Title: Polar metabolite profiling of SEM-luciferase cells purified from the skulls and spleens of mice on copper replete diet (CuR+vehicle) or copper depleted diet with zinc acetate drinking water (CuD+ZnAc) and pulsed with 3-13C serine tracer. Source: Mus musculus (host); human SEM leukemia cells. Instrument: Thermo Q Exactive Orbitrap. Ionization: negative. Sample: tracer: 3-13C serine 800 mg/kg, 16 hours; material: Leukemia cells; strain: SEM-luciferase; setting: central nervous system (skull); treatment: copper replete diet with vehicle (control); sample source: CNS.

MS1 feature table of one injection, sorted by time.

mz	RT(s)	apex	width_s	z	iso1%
773.092	558	3.9e5	6	-	-
167.989	558	3.6e5	18	-	-
130.040	558	3.5e5	26	-	-
112.988	559	3.1e6	37	-	-
210.029	559	1.4e6	13	-	-
232.947	559	8.4e5	13	-	-
294.051	559	6.7e5	13	-	-
129.014	559	6.7e5	7	-	-
680.135	559	5.3e5	14	-	-
201.018	559	5.2e5	11	-	-
242.044	559	4.7e5	18	-	-
365.055	560	2.4e6	13	-	-
428.058	560	1.8e6	15	-	-
147.036	560	9.0e5	25	-	-
129.024	560	7.4e5	21	-	-
214.986	560	5.3e5	41	-	-
392.098	560	4.7e5	16	-	-
103.040	560	4.4e5	15	-	-
443.015	561	1.4e6	10	-	-
789.147	561	8.9e5	11	-	-
566.115	561	7.9e5	15	-	-
164.057	561	7.5e5	30	-	-
364.059	561	6.3e5	8	-	-
207.052	561	5.8e5	38	-	-
801.120	561	5.4e5	15	-	-
406.994	561	3.4e5	6	-	-
146.982	561	3.3e5	13	-	-
541.087	561	2.9e5	7	-	-
87.011	561	2.7e5	10	-	-
140.012	562	4.0e6	3	-	-
258.039	562	2.0e6	15	-	-
584.125	562	6.2e5	16	-	-
164.072	562	5.0e5	13	-	-
86.033	562	5.0e5	26	-	-
98.490	562	4.7e5	33	-	-
395.029	562	4.3e5	8	-	-
140.983	562	4.0e5	23	-	-
564.075	562	3.5e5	7	-	-
274.043	562	3.4e5	9	-	-
317.112	562	3.0e5	7	-	-
383.065	562	2.7e5	13	-	-
89.025	563	3.5e6	44	-	-
426.057	563	3.4e6	17	-	-
425.005	563	2.3e6	15	-	-
411.050	563	1.6e6	14	-	-
374.088	563	1.2e6	23	-	-
628.060	563	1.2e6	11	1	31
361.019	563	1.1e6	13	-	-
217.017	563	1.1e6	15	-	-
147.037	563	1.1e6	8	-	-
191.029	563	9.6e5	10	-	-
586.995	563	6.6e5	23	-	-
538.084	563	6.4e5	15	-	-
213.002	563	5.2e5	9	-	-
312.087	563	4.4e5	9	-	-
83.025	563	4.1e5	34	-	-
207.031	563	3.0e5	10	-	-
73.030	565	2.7e6	16	-	-
423.041	565	1.1e6	10	-	-
820.090	565	7.6e5	7	-	-
405.031	565	6.0e5	17	-	-
465.067	565	5.0e5	8	-	-
377.018	565	4.9e5	14	-	-
116.036	565	4.3e5	68	-	-
441.052	565	4.2e5	8	-	-
282.039	565	3.5e5	9	-	-
319.049	565	3.2e5	16	-	-
273.039	566	2.9e6	14	-	-
152.981	566	1.4e6	16	-	-
425.040	566	1.4e6	15	-	-
494.049	566	1.0e6	13	-	-
606.128	566	8.5e5	10	-	-
168.991	566	5.8e5	15	-	-
343.030	566	5.3e5	11	-	-
254.035	566	3.9e5	14	-	-
100.986	566	3.0e5	5	-	-
151.522	566	2.9e5	6	-	-
83.014	567	3.7e6	26	-	-
253.051	567	1.8e6	11	-	-
119.035	567	1.8e6	33	-	-
130.999	567	1.6e6	23	-	-
427.967	567	1.2e6	52	-	-
322.046	567	1.2e6	14	-	-
342.077	567	7.8e5	28	-	-
769.082	567	6.6e5	6	-	-
208.047	567	5.1e5	26	-	-
379.031	567	4.9e5	7	-	-
183.013	567	3.7e5	88	-	-
524.077	567	3.4e5	14	-	-
268.047	567	3.0e5	7	-	-
130.015	567	2.5e5	21	-	-
298.071	568	9.3e5	11	-	-
191.009	568	4.7e5	13	-	-
435.057	568	4.5e5	11	-	-
112.052	568	4.3e5	49	-	-
495.041	568	4.2e5	10	-	-
154.052	568	3.9e5	6	-	-
147.078	568	3.4e5	13	-	-
152.996	569	1.9e6	55	-	-
557.081	569	1.6e6	11	1	28
183.007	569	7.2e5	25	-	-
290.089	569	6.6e5	13	-	-
211.035	569	5.9e5	13	-	-
628.123	569	5.3e5	7	-	-
115.040	569	3.2e5	10	-	-
315.109	569	2.5e5	9	-	-
481.543	570	1.2e6	13	2	56
888.119	570	1.1e6	8	1	29
515.107	570	9.0e5	9	-	-
354.022	570	8.7e5	10	-	-
292.021	570	7.2e5	10	-	-
567.044	570	6.5e5	9	-	-
774.076	570	5.2e5	9	-	-
320.358	570	4.8e5	14	-	-
274.011	570	4.6e5	5	-	-
198.062	570	2.9e5	33	-	-
243.028	571	4.4e6	14	-	-
332.040	571	2.9e6	13	-	-
140.005	571	2.5e6	14	-	-
381.544	571	2.2e6	11	2	44
350.051	571	1.9e6	15	-	-
201.005	571	1.8e6	24	-	-
173.518	571	1.4e6	8	-	-
190.036	571	1.3e6	61	-	-
316.045	571	1.2e6	15	-	-
464.050	571	1.1e6	11	-	-
102.028	571	1.1e6	40	-	-
171.042	571	1.0e6	15	-	-
454.573	571	8.7e5	22	-	-
229.084	571	8.7e5	17	-	-
184.062	571	6.3e5	31	-	-
172.026	571	5.7e5	56	-	-
124.041	571	4.9e5	36	-	-
189.052	571	4.3e5	22	-	-
651.065	571	3.3e5	8	-	-
539.069	573	3.8e6	15	1	30
323.079	573	2.9e6	18	-	-
270.039	573	1.9e6	11	-	-
288.050	573	1.5e6	11	-	-
154.015	573	1.1e6	84	-	-
411.060	573	9.6e5	13	-	-
708.065	573	7.9e5	10	-	-
261.029	573	3.9e5	18	-	-
416.146	573	3.0e5	8	-	-
755.106	574	2.3e6	9	-	-
481.041	574	2.1e6	19	1	32
464.099	574	1.8e6	14	-	-
849.086	574	8.9e5	9	-	-
614.082	574	8.1e5	8	-	-
739.105	574	5.3e5	8	-	-
746.140	574	3.8e5	8	-	-
215.978	574	3.3e5	9	-	-
156.031	574	2.6e5	8	-	-
896.123	575	1.7e6	10	1	27
629.083	575	1.3e6	9	-	-
139.967	575	1.0e6	9	-	-
222.485	575	7.8e5	32	-	-
489.995	575	6.7e5	13	-	-
878.116	575	5.8e5	6	-	-
915.621	575	5.4e5	5	-	-
773.113	575	4.6e5	6	-	-
231.052	575	4.3e5	11	-	-
78.235	575	3.9e5	6	-	-
78.234	575	3.6e5	7	-	-
93.904	575	3.2e5	6	-	-
193.036	576	9.2e5	47	-	-
175.989	576	8.3e5	15	-	-
100.041	576	7.3e5	37	-	-
168.985	576	7.2e5	46	-	-
568.987	576	6.5e5	14	-	-
166.051	576	5.3e5	22	-	-
887.161	576	4.7e5	6	-	-
880.126	576	4.2e5	10	-	-
369.023	576	3.6e5	9	-	-
263.041	576	3.3e5	10	-	-
91.717	576	3.3e5	14	-	-
168.007	576	2.8e5	10	-	-
267.074	577	3.9e6	13	1	19
986.134	577	3.3e6	9	1	25
141.009	577	2.1e6	15	-	-
217.990	577	1.9e6	13	-	-
377.035	577	1.8e6	15	2	48
314.030	577	1.5e6	16	-	-
695.092	577	1.4e6	10	1	35
605.118	577	1.4e6	11	-	-
282.029	577	7.8e5	10	-	-
312.027	577	6.5e5	13	-	-
254.699	577	6.5e5	15	-	-
455.074	577	5.0e5	15	-	-
109.041	577	4.2e5	34	-	-
867.096	577	4.0e5	9	-	-
136.054	577	3.8e5	14	-	-
95.962	577	3.7e5	17	-	-
201.041	577	3.5e5	18	-	-
142.051	577	3.5e5	8	-	-
197.972	577	3.0e5	8	-	-
70.259	577	2.8e5	6	-	-
366.971	577	2.6e5	8	-	-
911.123	578	3.2e6	9	1	47
444.034	578	3.1e6	11	-	-
